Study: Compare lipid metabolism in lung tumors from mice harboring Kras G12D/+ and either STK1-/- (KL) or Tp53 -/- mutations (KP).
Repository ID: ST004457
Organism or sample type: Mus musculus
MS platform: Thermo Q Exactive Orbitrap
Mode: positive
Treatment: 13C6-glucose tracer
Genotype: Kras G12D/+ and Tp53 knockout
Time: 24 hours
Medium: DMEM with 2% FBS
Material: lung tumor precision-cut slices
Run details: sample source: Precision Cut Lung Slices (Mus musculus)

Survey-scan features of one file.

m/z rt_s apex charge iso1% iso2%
812.672 863 1.0e6 - - -
854.716 863 8.4e5 1 76 -
788.616 863 7.8e5 - - -
889.726 863 7.5e5 - - -
826.713 864 2.3e6 - - -
597.564 865 1.3e6 - - -
601.518 865 1.3e6 - - -
871.740 865 1.2e6 - - -
918.695 867 6.3e6 1 56 -
670.577 867 6.3e6 - - -
869.733 867 5.7e6 - - -
827.749 867 2.2e6 - - -
833.769 867 2.2e6 - - -
959.788 867 2.0e6 - - -
653.550 867 1.6e6 - - -
606.618 867 1.3e6 1 32 -
826.746 867 1.3e6 - - -
659.644 867 1.2e6 - - -
652.722 867 1.0e6 - - -
687.547 867 8.4e5 - - -
696.626 867 5.4e6 1 44 18
628.642 867 4.8e6 1 44 -
829.755 867 2.3e6 1 67 -
837.782 867 1.0e6 - - -
635.665 867 9.4e5 - - -
836.780 867 7.4e5 - - -
636.669 868 2.2e6 1 41 -
642.689 868 1.4e6 - - -
644.696 868 1.1e6 1 42 80
660.647 868 9.4e5 - - -
839.789 868 9.1e5 - - -
648.709 868 8.8e5 - - -
658.640 868 4.5e6 - - -
825.742 868 2.7e6 - - -
646.611 868 2.1e6 1 51 -
638.676 868 2.0e6 1 54 103
650.715 868 1.1e6 1 34 -
654.553 868 8.5e5 - - -
712.599 868 7.9e5 - - -
834.772 868 7.5e5 - - -
839.697 869 6.2e6 - - -
831.762 869 2.2e6 1 53 -
634.662 869 1.6e6 - - -
835.775 869 1.4e6 - - -
623.561 869 1.2e6 - - -
643.597 869 7.1e6 1 38 15
608.560 869 6.9e6 1 35 12
690.603 869 3.8e6 1 47 19
919.848 869 1.9e6 1 69 -
1010.911 869 1.7e6 - - -
846.292 869 1.6e6 1 68 51
975.811 869 1.5e6 - - -
632.654 869 1.3e6 1 50 -
920.699 869 1.3e6 1 76 -
693.613 869 9.3e5 1 50 -
648.553 869 9.0e5 - - -
838.785 869 8.7e5 - - -
645.543 870 2.5e6 1 47 -
633.638 870 2.0e6 1 40 -
874.629 871 1.1e6 1 55 -
960.795 871 1.0e6 1 47 -
690.636 871 7.9e5 1 48 -
958.786 871 3.1e6 - - -
603.533 871 2.2e6 - - -
977.756 871 1.7e6 1 79 32
960.895 871 1.2e6 1 68 -
843.731 872 8.2e6 1 51 -
581.550 872 7.9e6 1 34 8
632.635 872 4.0e6 - - -
770.681 872 1.1e6 - - -
828.648 872 4.4e6 - - -
648.593 872 3.7e6 1 44 -
851.697 872 2.1e6 1 50 21
672.626 873 4.8e6 1 43 11
654.658 873 3.5e6 1 37 42
660.678 874 9.2e5 1 55 81
658.671 874 8.7e5 1 44 -
664.691 874 7.4e5 - - -
997.804 874 4.8e6 - - -
956.846 874 4.5e6 - - -
958.823 874 9.4e5 - - -
937.841 875 9.1e5 - - -
878.665 875 7.4e5 1 67 -
629.550 875 5.1e6 1 43 -
658.610 875 3.0e6 1 53 33
899.714 875 1.6e6 1 56 -
651.532 875 1.3e6 1 39 -
694.670 876 4.3e6 1 60 18
897.705 876 3.4e6 - - -
855.730 876 1.6e6 1 54 25
622.631 876 1.3e6 1 39 -
952.832 877 8.3e6 - - -
672.592 877 8.0e6 1 46 13
955.844 877 7.6e6 - - -
954.849 877 5.7e6 - - -
990.754 877 4.4e6 1 80 36
631.566 877 2.7e6 - - -
640.642 877 1.3e6 1 45 40
993.764 877 7.6e6 1 63 26
996.801 877 6.1e6 - - -
919.749 877 4.6e6 1 56 23
655.566 877 2.3e6 1 43 -
1011.914 877 1.2e6 - - -
953.836 878 5.6e6 - - -
916.738 878 3.6e6 1 78 31
677.547 878 1.0e6 - - -
875.712 879 1.7e6 - - -
920.714 880 3.3e6 1 55 -
923.721 880 1.6e6 1 60 65
1008.877 880 1.2e6 1 69 -
666.603 880 1.6e6 1 53 -
940.807 880 1.5e6 1 62 -
936.837 880 1.5e6 - - -
954.760 880 9.2e5 1 56 -
882.761 880 8.7e5 - - -
1419.931 880 7.3e5 1 120 -
662.644 881 8.1e6 1 49 14
904.744 881 7.7e6 1 35 -
644.634 881 6.2e6 1 48 11
926.817 881 4.9e6 - - -
957.857 881 4.9e6 1 52 39
857.778 881 4.1e6 - - -
873.705 881 3.5e6 1 67 -
919.715 881 3.4e6 - - -
906.790 881 1.8e6 1 65 -
1004.865 881 1.6e6 1 78 -
928.796 881 1.5e6 1 58 -
607.566 881 1.4e6 - - -
976.834 881 9.9e5 - - -
887.824 881 9.0e5 - - -
980.844 881 8.6e5 1 75 -
1414.975 881 1.9e6 - - -
1007.874 881 1.7e6 - - -
947.879 881 1.7e6 1 79 -
622.577 881 1.3e6 1 45 -
669.613 881 1.2e6 - - -
1397.949 883 1.8e6 1 84 -
1415.979 883 1.5e6 1 47 22
858.782 883 1.2e6 1 37 -
876.714 883 1.0e6 - - -
547.472 883 7.8e5 - - -
886.821 883 1.3e6 - - -
1498.410 884 1.3e6 - - -
881.757 884 1.4e6 - - -
936.792 884 9.9e5 - - -
1500.410 885 2.1e6 1 88 -
929.826 886 6.4e6 1 56 -
1709.463 886 8.6e5 1 62 -
856.775 886 6.6e6 - - -
648.592 886 4.0e6 1 45 -
632.569 886 1.4e6 1 30 -
810.791 886 9.6e5 - - -
843.684 887 2.9e6 - - -
624.592 887 2.3e6 - - -
943.748 888 6.3e6 1 65 29
940.738 888 4.7e6 1 72 29
934.785 888 4.0e6 1 63 -
927.820 888 3.2e6 - - -
852.744 888 3.1e6 1 68 -
893.738 888 2.5e6 1 57 -
1499.411 888 1.9e6 - - -
1023.820 888 1.5e6 - - -
589.555 888 9.6e5 1 48 -
865.726 888 9.0e5 - - -
866.723 888 7.1e6 1 66 74
879.766 888 1.3e6 1 51 -
870.737 889 7.3e6 1 38 -
625.595 889 1.1e6 - - -
848.755 889 6.2e6 1 37 -
853.770 889 2.0e6 - - -
890.724 889 1.6e6 1 63 -
828.684 889 9.8e5 1 42 -
876.759 889 7.6e5 - - -
685.599 889 7.4e5 - - -
660.665 890 1.6e6 1 42 21
832.751 890 1.0e6 - - -
1708.457 890 9.1e5 - - -
875.754 890 7.8e5 - - -
678.677 890 1.1e6 1 40 -
828.738 891 4.0e6 1 50 38
850.762 891 3.9e6 1 49 102
862.711 891 3.3e6 1 66 -
980.278 891 2.1e6 1 94 81
854.776 891 9.1e5 1 50 -
878.761 891 1.6e6 - - -
872.746 891 1.6e6 - - -
1632.431 891 1.0e6 - - -
874.751 891 1.0e6 - - -
683.592 891 8.9e5 - - -
549.488 892 4.5e6 - - -
826.766 892 2.1e6 - - -
1022.817 892 1.7e6 - - -
1627.476 892 1.8e6 1 96 50
836.770 892 9.1e5 1 45 -
969.764 893 7.7e6 1 58 -
929.778 893 2.1e6 - - -
999.820 893 1.6e6 - - -
523.472 893 1.2e6 - - -
877.760 893 9.5e5 - - -
858.693 893 8.4e5 - - -
804.684 893 9.7e5 - - -
578.522 894 1.1e6 - - -
892.740 894 3.6e6 - - -
951.818 894 2.3e6 - - -
1000.831 894 1.2e6 - - -
1445.946 895 2.9e6 - - -
971.770 895 1.6e6 - - -
692.619 895 9.7e5 1 49 -
1706.447 895 7.8e5 - - -
904.814 895 8.0e6 1 35 12
1440.991 895 7.1e6 1 85 46
895.750 895 5.8e6 - - -
998.817 895 2.1e6 - - -
864.776 895 1.2e6 1 69 47
882.829 895 1.0e6 - - -
1633.435 895 1.0e6 - - -
954.829 895 9.7e5 - - -
943.715 895 9.4e5 - - -
1702.495 895 7.6e5 - - -
1423.964 896 6.3e6 1 86 45
573.487 896 4.7e6 1 39 -
928.774 896 2.3e6 - - -
674.608 896 9.1e5 1 47 -
894.747 896 1.0e6 - - -
938.792 897 2.7e6 1 65 -
1446.949 897 2.3e6 1 55 -
550.491 897 1.7e6 - - -
623.503 897 1.6e6 - - -
831.702 897 1.0e6 1 36 -
917.699 897 7.6e6 - - -
902.807 897 5.5e6 - - -
831.731 897 3.0e6 1 61 27
1707.450 897 9.4e5 - - -
926.779 898 2.9e6 - - -
880.747 898 7.8e5 - - -
683.674 898 7.3e5 - - -
830.699 899 1.5e6 - - -
918.702 900 5.3e6 - - -
803.744 900 2.2e6 1 70 -
906.759 900 8.1e5 - - -
793.711 900 4.5e6 1 44 -
551.503 900 4.1e6 1 43 -
927.783 900 2.2e6 - - -
801.737 900 1.7e6 1 77 -
806.754 900 1.4e6 - - -
879.744 900 1.4e6 - - -
908.767 900 1.3e6 1 55 -
850.754 900 1.3e6 - - -
682.671 900 8.9e5 - - -
1516.010 900 7.3e5 - - -
865.712 901 2.9e6 - - -
807.758 901 2.4e6 1 46 61
792.707 902 7.4e6 - - -
805.751 902 2.6e6 - - -
849.751 902 2.6e6 - - -
919.704 902 1.4e6 1 47 -
1515.007 902 7.6e5 - - -
810.768 902 7.8e5 - - -
799.731 903 1.4e6 - - -
664.660 903 1.4e6 1 49 -
847.743 903 4.3e6 - - -
658.720 904 2.3e6 - - -
675.728 904 1.9e6 - - -
673.721 904 1.7e6 - - -
1554.374 904 1.1e6 - - -
1551.363 904 2.9e6 1 131 -
1529.381 904 2.7e6 1 113 90
1305.298 904 1.7e6 1 90 -
678.646 904 8.1e5 - - -
662.684 905 8.5e6 1 57 -
668.704 905 7.3e6 1 50 81
660.677 905 5.9e6 - - -
652.700 905 4.8e6 1 44 -
800.734 905 1.3e6 - - -
648.688 905 8.6e6 1 50 61
658.670 905 8.0e6 1 41 -
644.674 905 7.8e6 1 59 -
640.661 905 6.8e6 1 45 82
614.623 905 4.9e6 1 50 17
661.681 905 4.2e6 - - -
672.718 905 4.1e6 - - -
674.725 905 3.1e6 - - -
676.731 905 3.0e6 1 60 95
709.692 905 2.6e6 1 43 24
680.744 905 2.6e6 1 49 59
660.727 905 2.4e6 1 55 65
676.639 905 1.6e6 - - -
659.724 905 1.2e6 - - -
773.660 905 9.8e5 1 38 -
1322.264 906 7.3e6 1 84 52
688.600 906 2.3e6 1 42 -
1316.336 906 9.1e5 1 94 85
684.758 906 8.8e5 1 50 33
1553.370 906 2.2e6 - - -
1477.347 906 1.7e6 1 99 -
1455.366 906 9.4e5 1 87 -
1555.384 906 9.4e5 1 71 57
639.657 907 6.1e6 - - -
608.634 907 1.4e6 1 54 -
1491.005 907 1.1e6 1 75 55
1348.280 908 1.2e6 1 87 51
683.755 908 7.6e5 - - -
556.530 908 6.5e6 1 34 8
1474.979 908 1.0e6 1 48 -
624.507 908 9.5e5 - - -
1326.302 909 1.5e6 1 69 38
951.822 909 1.4e6 - - -
813.685 910 6.2e6 1 41 -
648.629 910 2.3e6 - - -
811.669 910 1.5e6 1 68 -
787.669 910 1.4e6 - - -
841.716 910 1.3e6 - - -
720.589 910 1.1e6 - - -
869.746 911 1.7e6 1 68 -
680.673 911 1.6e6 1 43 34
1471.962 911 3.6e6 1 96 52
698.642 911 3.2e6 1 55 -
583.566 911 2.5e6 1 40 -
849.705 911 2.1e6 1 54 38
798.711 911 8.5e5 - - -
830.663 912 8.4e6 1 52 21
846.694 912 5.1e6 1 61 19
565.555 912 2.5e6 1 41 -
754.728 912 8.4e5 1 61 -
718.635 912 8.0e5 - - -
834.676 912 8.3e5 1 54 57
1351.373 914 2.6e6 1 101 90
864.776 914 7.5e5 1 53 -
1627.475 914 7.4e5 - - -
635.654 914 2.1e6 - - -
1350.372 914 1.9e6 - - -
855.764 914 9.1e5 - - -
817.715 915 8.1e5 - - -
716.634 915 2.5e6 1 48 -
844.689 915 1.2e6 - - -
846.736 916 7.1e6 - - -
828.713 916 4.3e6 - - -
634.650 916 3.7e6 - - -
1040.770 916 1.9e6 1 61 -
884.769 916 1.7e6 - - -
880.777 916 1.3e6 1 69 -
976.833 916 1.2e6 - - -
920.310 916 1.1e6 1 71 75
960.867 916 9.2e5 - - -
872.752 916 9.2e5 - - -
1043.779 916 8.7e5 - - -
636.657 916 7.2e5 - - -
968.761 916 1.5e6 - - -
876.725 916 1.2e6 - - -
911.824 917 1.0e6 - - -
1416.991 917 9.5e5 1 77 -
966.754 918 4.9e6 1 66 -
645.613 918 8.9e5 1 46 35
808.776 918 7.6e5 - - -
610.576 919 1.6e6 1 41 -
910.821 919 1.6e6 - - -
925.707 919 1.0e6 - - -
642.603 919 5.3e6 1 46 14
842.723 920 8.3e6 - - -
647.459 920 2.9e6 1 41 -
867.727 920 1.5e6 - - -
983.873 920 1.4e6 - - -
647.558 920 1.2e6 1 51 -
1023.821 920 9.5e5 - - -
924.704 921 1.2e6 - - -
1399.964 921 8.6e5 1 95 62
921.694 921 7.8e5 - - -
810.754 922 1.2e6 - - -
872.711 922 8.1e6 1 60 -
904.744 922 4.7e6 - - -
781.459 922 2.7e6 1 44 -
866.723 922 2.6e6 - - -
850.689 922 7.5e5 - - -
904.775 923 2.5e6 1 69 -
875.721 923 1.9e6 - - -
600.592 924 6.7e6 1 46 9
869.733 924 2.9e6 1 62 -
887.746 924 2.0e6 1 69 -
538.528 924 7.4e5 - - -
605.549 924 2.0e6 1 44 -
656.582 924 1.4e6 1 54 -
928.796 924 1.1e6 1 45 -
984.877 924 1.1e6 - - -
583.566 925 8.3e6 1 43 8
903.741 925 7.5e6 - - -
881.759 925 1.4e6 - - -
942.754 925 7.5e6 1 68 36
952.775 925 4.1e6 1 63 24
778.743 925 2.8e6 1 61 -
980.865 925 2.7e6 - - -
860.806 925 2.1e6 1 59 -
919.715 925 1.9e6 1 63 -
1022.817 925 1.1e6 - - -
865.764 925 1.0e6 - - -
950.720 925 9.9e5 1 68 -
986.911 925 9.7e5 1 87 30
889.845 925 8.6e5 1 65 84
785.739 926 5.7e6 1 51 -
537.524 926 1.6e6 - - -
700.681 926 9.7e5 - - -
